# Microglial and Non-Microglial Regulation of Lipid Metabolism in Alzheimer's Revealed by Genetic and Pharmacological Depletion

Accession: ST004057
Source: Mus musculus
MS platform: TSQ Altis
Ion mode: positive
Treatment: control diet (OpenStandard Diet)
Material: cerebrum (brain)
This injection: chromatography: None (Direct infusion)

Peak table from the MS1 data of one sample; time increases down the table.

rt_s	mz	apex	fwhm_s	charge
21	959.5	3.3e5	8	-
21	943.3	2.4e5	35	-
21	623.2	2.4e5	18	-
21	908.4	2.3e5	17	-
22	537.3	3.7e5	31	-
22	525.6	3.0e5	8	-
22	822.1	2.9e5	11	-
22	879.4	2.9e5	22	-
22	899.0	2.7e5	22	-
22	553.0	2.7e5	17	-
22	880.1	2.7e5	15	-
22	874.0	2.4e5	13	-
22	863.0	2.3e5	9	-
22	912.1	2.2e5	8	-
22	990.6	2.2e5	20	-
23	627.6	4.1e5	9	-
23	672.9	4.1e5	22	-
23	719.0	2.6e5	22	-
23	867.1	2.6e5	10	-
23	640.8	2.4e5	32	-
23	998.8	2.4e5	25	-
23	825.9	2.3e5	7	-
24	971.2	3.0e5	10	-
24	868.8	2.7e5	15	-
24	896.7	2.6e5	11	-
24	925.8	2.5e5	23	-
24	906.8	2.4e5	12	-
24	713.3	2.4e5	8	-
25	674.7	5.0e5	9	-
25	690.2	4.1e5	12	-
25	609.1	3.5e5	16	-
25	903.6	2.7e5	15	-
25	918.3	2.6e5	44	-
25	705.8	2.6e5	11	-
25	968.5	2.5e5	13	-
25	997.4	2.4e5	17	-
25	635.9	2.3e5	20	-
26	862.6	3.8e5	7	-
26	661.8	3.3e5	6	1
26	861.0	3.0e5	8	-
